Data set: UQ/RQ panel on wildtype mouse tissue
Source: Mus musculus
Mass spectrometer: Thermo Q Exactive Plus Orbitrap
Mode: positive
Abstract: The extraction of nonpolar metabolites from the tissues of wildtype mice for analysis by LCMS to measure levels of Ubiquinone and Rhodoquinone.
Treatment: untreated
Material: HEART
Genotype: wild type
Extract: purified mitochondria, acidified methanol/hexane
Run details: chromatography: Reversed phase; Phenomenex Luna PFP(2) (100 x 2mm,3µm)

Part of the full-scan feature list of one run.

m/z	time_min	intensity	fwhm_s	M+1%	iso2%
788.896	8.99	2.7e4	63	-	-
701.410	9.00	2.6e4	8	-	-
920.706	9.00	2.2e4	12	-	-
909.684	9.00	2.0e4	2	-	-
863.619	9.00	1.8e4	10	-	-
649.440	9.00	1.8e4	3	-	-
730.552	9.00	2.2e4	1	-	-
767.534	9.01	2.2e4	14	-	-
792.580	9.01	2.1e4	4	-	-
693.469	9.01	1.9e4	6	-	-
790.585	9.02	1.7e4	4	-	-
689.524	9.03	1.7e4	3	-	-
682.485	9.03	2.2e4	17	-	-
611.617	9.04	2.7e4	48	-	-
746.562	9.04	1.8e4	10	-	-
689.531	9.04	1.6e4	1	-	-
727.464	9.04	1.7e4	12	-	-
710.502	9.04	1.6e4	1	-	-
649.447	9.05	1.7e4	2	-	-
686.423	9.05	2.8e4	2	-	-
638.641	9.05	2.2e4	1	-	-
731.498	9.05	1.6e4	1	-	-
677.480	9.05	1.6e4	4	-	-
731.487	9.05	1.8e4	2	-	-
790.594	9.06	1.6e4	1	-	-
774.587	9.06	1.6e4	3	-	-
898.747	9.06	1.9e4	1	72	-
932.871	9.06	1.9e4	20	-	-
883.683	9.06	1.7e4	3	-	-
907.657	9.06	1.9e4	1	-	-
935.701	9.07	1.6e4	2	-	-
751.530	9.07	1.9e4	7	-	-
710.505	9.07	1.9e4	5	-	-
649.446	9.07	1.6e4	1	-	-
689.529	9.08	2.0e4	5	-	-
922.736	9.08	1.9e4	2	-	-
645.499	9.08	1.7e4	3	-	-
935.887	9.08	1.8e4	5	-	-
817.460	9.09	3.2e4	1	-	-
730.561	9.09	2.4e4	6	-	-
880.617	9.09	1.9e4	4	-	-
624.606	9.09	1.6e4	6	-	-
601.467	9.09	2.2e4	7	-	-
731.492	9.09	2.0e4	1	-	-
907.851	9.10	2.9e4	21	-	-
748.549	9.10	2.4e4	12	-	-
792.579	9.10	2.3e4	19	-	-
909.690	9.10	2.3e4	15	-	-
917.705	9.10	2.1e4	5	-	-
648.471	9.10	2.1e4	4	-	-
656.526	9.10	1.8e4	36	-	-
893.701	9.10	3.5e4	6	-	-
631.545	9.10	3.1e4	55	27	-
713.444	9.10	2.3e4	6	-	-
774.448	9.10	2.1e4	7	37	-
911.710	9.10	2.0e4	12	56	70
885.695	9.10	1.7e4	14	81	-
832.641	9.10	1.6e4	2	-	-
610.615	9.10	5.7e4	3	-	-
897.732	9.10	3.9e4	24	-	-
869.706	9.10	2.7e4	29	60	-
701.409	9.10	2.2e4	2	-	-
923.768	9.10	2.2e4	4	47	47
907.655	9.10	2.0e4	5	-	-
871.719	9.10	1.8e4	3	53	-
605.529	9.10	1.8e4	5	-	-
649.437	9.10	1.7e4	3	-	-
700.559	9.10	1.7e4	7	-	-
898.749	9.10	1.6e4	1	-	-
666.464	9.10	1.6e4	52	-	-
635.464	9.10	3.2e4	75	-	-
791.554	9.10	1.9e4	6	-	-
605.416	9.10	1.8e4	15	-	-
790.585	9.10	1.7e4	5	-	-
867.684	9.10	1.6e4	9	-	-
811.560	9.10	1.6e4	7	-	-
638.618	9.11	3.1e4	18	-	-
777.583	9.12	1.8e4	9	-	-
638.642	9.12	2.4e4	1	-	-
746.565	9.12	1.6e4	1	-	-
731.501	9.12	2.0e4	2	-	-
867.690	9.13	1.8e4	5	59	-
686.542	9.13	2.5e4	10	47	-
920.706	9.13	2.1e4	5	-	-
686.414	9.14	4.0e4	8	-	-
879.609	9.14	2.9e4	10	-	-
601.469	9.14	2.2e4	13	-	-
858.666	9.14	1.8e4	31	-	-
835.573	9.14	2.5e4	12	-	-
854.580	9.14	1.8e4	7	-	-
610.615	9.14	5.6e4	1	-	-
730.566	9.14	2.3e4	2	-	-
701.402	9.14	2.3e4	5	-	-
871.717	9.14	1.8e4	5	-	-
868.704	9.14	1.6e4	2	-	-
935.697	9.14	1.6e4	3	-	-
774.583	9.14	1.6e4	5	-	-
863.622	9.16	2.2e4	3	-	-
649.445	9.16	1.9e4	2	-	-
811.559	9.16	1.6e4	18	-	-
891.681	9.16	1.6e4	3	-	-
730.562	9.16	2.4e4	6	-	-
789.899	9.16	1.8e4	64	-	-
932.867	9.16	1.7e4	5	-	-
677.489	9.16	1.7e4	5	-	-
923.762	9.17	1.9e4	2	-	-
880.613	9.17	1.9e4	5	-	-
762.562	9.17	1.7e4	13	-	-
700.562	9.18	1.6e4	3	-	-
907.658	9.19	2.2e4	8	-	-
791.555	9.19	1.9e4	3	-	-
935.888	9.19	1.8e4	6	-	-
610.629	9.19	5.5e4	4	-	-
727.462	9.19	2.0e4	4	-	-
788.622	9.19	2.0e4	4	-	-
836.581	9.20	1.9e4	18	67	-
879.609	9.20	2.9e4	4	-	-
649.436	9.20	2.0e4	4	-	-
726.454	9.20	1.8e4	4	-	-
701.411	9.20	1.8e4	3	-	-
870.712	9.20	1.7e4	4	-	-
898.754	9.20	1.7e4	5	-	-
749.540	9.20	1.6e4	12	-	-
750.524	9.20	2.5e4	48	-	-
920.714	9.20	1.9e4	3	-	-
836.586	9.21	1.7e4	1	-	-
673.529	9.21	1.6e4	2	-	-
690.524	9.21	1.9e4	6	-	-
710.514	9.21	1.7e4	2	-	-
774.585	9.22	1.7e4	6	-	-
685.405	9.22	7.1e4	3	-	-
605.414	9.22	1.7e4	4	-	-
788.613	9.23	2.1e4	1	-	-
686.533	9.23	2.3e4	4	-	-
645.503	9.23	2.0e4	13	-	-
854.580	9.23	2.0e4	13	-	-
744.581	9.23	1.8e4	29	-	-
880.607	9.23	1.6e4	2	-	-
871.717	9.23	1.9e4	6	-	-
719.544	9.23	1.8e4	4	-	-
673.535	9.23	1.8e4	4	-	-
649.443	9.25	1.7e4	3	-	-
793.594	9.25	2.3e4	2	-	-
907.853	9.25	1.7e4	7	-	-
659.512	9.25	1.6e4	9	-	-
701.400	9.26	2.3e4	9	-	-
710.506	9.26	2.0e4	9	-	-
726.466	9.26	1.6e4	2	-	-
717.552	9.27	1.7e4	7	-	-
686.402	9.27	2.9e4	1	-	-
776.581	9.27	1.9e4	12	-	-
617.470	9.27	1.6e4	14	-	-
689.528	9.28	2.0e4	17	-	-
777.591	9.28	1.6e4	2	-	-
686.544	9.28	2.2e4	1	-	-
837.588	9.28	1.6e4	1	54	-
610.630	9.28	5.5e4	1	-	-
730.563	9.28	2.4e4	4	-	-
923.763	9.29	2.5e4	10	-	-
793.589	9.29	1.8e4	2	-	-
677.484	9.29	1.7e4	5	-	-
869.711	9.29	2.5e4	4	-	-
835.575	9.30	2.3e4	12	-	-
713.440	9.30	2.1e4	2	-	-
724.516	9.30	1.6e4	7	-	-
895.718	9.30	5.7e4	23	-	-
610.628	9.30	5.7e4	5	-	-
686.415	9.30	4.0e4	2	-	-
701.410	9.30	2.3e4	5	-	-
605.530	9.30	2.0e4	17	-	-
898.754	9.30	2.0e4	8	-	-
819.600	9.30	1.7e4	11	-	-
879.616	9.31	2.1e4	4	73	-
832.643	9.31	1.7e4	5	-	-
748.557	9.31	2.0e4	1	-	-
786.603	9.31	1.6e4	9	-	-
732.556	9.32	2.8e4	48	-	-
673.528	9.32	1.8e4	2	-	-
614.485	9.33	3.3e4	20	-	-
611.618	9.33	2.8e4	29	-	-
748.549	9.33	2.3e4	21	-	-
727.463	9.33	2.0e4	17	-	-
677.481	9.33	1.6e4	6	-	-
753.513	9.34	2.5e4	28	-	-
911.712	9.34	2.1e4	10	-	-
917.705	9.34	2.0e4	15	-	-
870.706	9.34	1.7e4	2	-	-
700.560	9.34	1.6e4	3	-	-
774.437	9.34	1.6e4	2	-	-
925.759	9.34	1.6e4	4	-	-
686.417	9.34	3.5e4	4	-	-
666.636	9.34	2.6e4	14	-	-
788.619	9.34	2.4e4	15	-	-
767.532	9.34	2.0e4	25	-	-
649.442	9.34	1.9e4	5	-	-
673.534	9.34	1.7e4	6	-	-
923.754	9.34	1.6e4	3	-	-
880.610	9.35	1.8e4	10	-	-
610.615	9.35	5.5e4	3	-	-
686.543	9.35	2.6e4	21	-	-
645.504	9.35	2.3e4	16	-	-
894.706	9.35	2.2e4	21	-	-
920.708	9.35	2.2e4	24	-	-
793.590	9.35	2.0e4	2	-	-
791.555	9.35	1.8e4	9	-	-
863.618	9.35	1.8e4	13	-	-
867.697	9.35	1.7e4	2	69	-
870.716	9.35	1.6e4	2	-	-
790.585	9.37	1.8e4	15	-	-
911.711	9.37	2.1e4	5	-	-
649.438	9.37	2.1e4	4	-	-
605.419	9.37	1.8e4	5	-	-
685.408	9.37	6.8e4	2	-	-
746.564	9.37	2.0e4	11	-	-
601.468	9.38	2.2e4	10	-	-
910.706	9.38	1.6e4	2	-	-
836.584	9.38	1.8e4	7	74	-
792.571	9.38	1.7e4	2	-	-
935.877	9.38	1.6e4	1	-	-
776.574	9.38	1.8e4	1	-	-
792.584	9.39	2.0e4	2	-	-
777.577	9.40	1.6e4	4	-	-
774.448	9.40	2.3e4	3	-	-
793.595	9.40	1.8e4	1	-	-
701.410	9.41	1.6e4	7	-	-
775.580	9.41	1.6e4	17	-	-
693.463	9.41	1.6e4	1	-	-
909.692	9.41	1.9e4	7	-	-
818.607	9.41	1.6e4	7	-	-
710.508	9.42	1.9e4	12	-	-
633.648	9.42	1.6e4	2	-	-
871.722	9.42	1.6e4	2	-	-
649.448	9.43	1.6e4	2	-	-
792.573	9.43	2.0e4	3	-	-
629.502	9.43	1.9e4	4	-	-
700.561	9.43	1.6e4	4	-	-
777.588	9.43	1.6e4	1	-	-
643.519	9.44	1.7e4	16	-	-
911.702	9.45	1.7e4	4	-	-
832.636	9.45	1.7e4	5	-	-
879.610	9.45	2.2e4	8	78	-
751.525	9.45	1.9e4	15	-	-
673.535	9.46	1.7e4	4	-	-
649.436	9.46	2.1e4	2	-	-
774.448	9.46	1.9e4	5	-	-
863.623	9.46	1.7e4	5	-	-
721.495	9.46	1.7e4	3	-	-
921.731	9.46	3.2e4	2	-	-
701.401	9.46	1.8e4	6	-	-
730.562	9.47	2.6e4	11	-	-
686.530	9.47	2.4e4	2	-	-
923.760	9.47	2.1e4	5	-	-
907.652	9.48	1.9e4	2	-	-
689.533	9.48	1.8e4	2	-	-
911.710	9.48	1.8e4	3	-	-
605.423	9.48	1.6e4	2	-	-
932.869	9.49	1.8e4	20	-	-
659.507	9.49	1.6e4	1	-	-
953.801	9.49	1.8e4	3	-	-
791.556	9.49	1.7e4	15	-	-
854.586	9.50	1.8e4	2	-	-
601.462	9.50	1.8e4	1	-	-
638.614	9.50	2.6e4	3	-	-
693.471	9.50	1.8e4	2	-	-
659.512	9.50	1.8e4	13	-	-
907.669	9.50	1.6e4	1	-	-
967.676	9.50	1.6e4	1	-	-
649.444	9.51	1.8e4	3	42	-
686.422	9.51	3.1e4	2	-	-
746.561	9.51	1.6e4	3	-	-
723.510	9.51	3.2e4	76	-	-
819.598	9.51	1.6e4	17	-	-
726.452	9.51	1.6e4	3	-	-
638.641	9.52	2.2e4	1	-	-
832.644	9.52	1.6e4	12	-	-
880.618	9.52	1.8e4	6	-	-
690.526	9.52	1.7e4	17	-	-
649.441	9.53	1.8e4	3	-	-
673.536	9.53	1.7e4	7	-	-
610.615	9.53	6.1e4	9	-	-
835.572	9.53	2.1e4	2	-	-
677.487	9.53	1.9e4	14	-	-
689.528	9.53	1.9e4	10	-	-
909.695	9.53	1.8e4	4	-	-
911.698	9.53	1.6e4	6	-	-
730.562	9.54	2.2e4	10	-	-
917.702	9.54	1.9e4	9	-	-
880.616	9.54	1.8e4	1	-	-
797.530	9.54	1.6e4	6	-	-
648.473	9.54	1.7e4	3	-	-
753.505	9.55	1.9e4	1	-	-
748.547	9.55	2.3e4	5	-	-
907.659	9.55	1.9e4	5	-	-
774.586	9.55	1.7e4	13	-	-
867.700	9.55	1.6e4	2	-	-
921.730	9.55	3.1e4	12	-	-
730.423	9.55	3.0e4	8	-	-
879.608	9.55	2.5e4	9	-	-
792.581	9.56	2.1e4	6	-	-
617.470	9.56	1.7e4	19	-	-
898.756	9.56	1.6e4	3	-	-
690.528	9.56	1.6e4	2	-	-
686.416	9.56	3.3e4	8	-	-
788.614	9.56	1.9e4	1	54	-
726.455	9.56	1.7e4	3	-	-
777.585	9.56	1.6e4	12	-	-
642.513	9.57	3.3e4	36	-	-
737.551	9.57	3.3e4	9	-	-
638.642	9.57	2.1e4	1	-	-
774.447	9.57	1.6e4	9	-	-
935.886	9.57	2.0e4	22	-	-
923.768	9.57	1.7e4	2	-	-
645.500	9.58	1.9e4	3	-	-
682.486	9.59	2.3e4	27	-	-
731.491	9.59	2.0e4	12	-	-
605.417	9.59	1.8e4	18	-	-
751.527	9.59	1.8e4	7	-	-
700.558	9.59	1.8e4	7	-	-
685.408	9.60	6.9e4	2	-	-
638.619	9.60	2.6e4	6	-	-
666.635	9.61	2.6e4	7	38	-
788.620	9.61	2.2e4	5	-	-
601.469	9.61	2.0e4	8	-	-
819.603	9.61	1.6e4	1	-	-
776.581	9.62	2.2e4	18	-	-
884.696	9.62	1.6e4	3	-	-
726.461	9.63	1.6e4	2	-	-
638.643	9.63	2.3e4	1	-	-
726.453	9.63	1.8e4	4	-	-
701.409	9.64	2.4e4	7	-	-
693.470	9.64	1.7e4	5	-	-
871.710	9.64	1.6e4	5	-	-
898.748	9.64	1.7e4	1	-	-
614.485	9.64	2.7e4	4	-	-
793.599	9.65	2.3e4	17	-	-
661.505	9.65	2.1e4	17	-	-
835.573	9.65	2.1e4	6	-	-
689.533	9.65	1.7e4	3	-	-
909.690	9.65	1.7e4	5	-	-
686.531	9.65	2.1e4	2	-	-
601.466	9.65	1.8e4	3	-	-
629.503	9.65	1.8e4	15	-	-
710.506	9.65	1.6e4	4	-	-
645.501	9.66	2.0e4	4	33	-
704.511	9.66	1.7e4	1	-	-
686.544	9.66	2.5e4	3	-	-
638.619	9.66	2.4e4	2	-	-
682.488	9.66	1.8e4	4	-	-
610.615	9.67	5.3e4	3	-	-
666.628	9.67	2.0e4	2	-	-
689.524	9.67	1.8e4	4	-	-
909.697	9.67	1.8e4	3	-	-
880.610	9.67	1.8e4	6	-	-
750.525	9.67	2.4e4	9	-	-
867.690	9.67	2.2e4	2	47	-
896.725	9.68	3.1e4	16	-	-
897.733	9.68	3.0e4	4	-	-
919.717	9.68	2.8e4	2	69	-
835.577	9.68	2.3e4	1	-	-
922.735	9.68	2.1e4	5	-	-
907.662	9.68	2.0e4	2	-	-
894.708	9.68	2.0e4	16	-	-
935.887	9.68	2.0e4	5	-	-
605.531	9.68	1.7e4	8	-	-
869.710	9.68	2.5e4	12	-	-
666.638	9.68	2.4e4	2	-	-
923.764	9.68	2.1e4	2	-	-
898.752	9.68	1.8e4	2	83	-
917.699	9.68	1.6e4	6	68	-
685.409	9.68	7.4e4	2	-	-
731.491	9.68	2.2e4	1	-	-
616.588	9.69	4.7e4	79	-	-
713.446	9.69	2.3e4	4	-	-
727.463	9.69	2.0e4	7	61	-
639.405	9.69	2.0e4	2	54	-
686.409	9.69	3.8e4	2	-	-
796.533	9.69	3.6e4	9	-	-
604.346	9.69	3.1e4	1	-	-
660.493	9.69	2.6e4	16	-	-
704.517	9.69	2.5e4	49	-	-
642.514	9.69	2.4e4	2	-	-
648.370	9.69	2.0e4	1	-	-
683.432	9.69	2.0e4	2	-	-
661.912	9.69	1.9e4	1	-	-
667.479	9.69	1.7e4	1	-	-
601.455	9.69	1.6e4	1	-	-
696.438	9.70	5.7e4	1	38	-
613.343	9.70	5.7e4	1	30	-
740.456	9.70	3.9e4	1	-	-
701.399	9.70	3.7e4	1	41	-
854.584	9.70	2.5e4	10	41	-
606.369	9.70	2.1e4	2	-	-
650.388	9.70	1.7e4	1	-	-
652.413	9.70	7.5e4	1	41	-
657.369	9.70	3.8e4	1	-	-
723.521	9.70	3.4e4	1	-	-
828.522	9.70	2.7e4	1	40	-
638.652	9.70	2.2e4	3	-	-
797.524	9.70	1.9e4	2	-	-
753.489	9.70	2.2e4	1	-	-
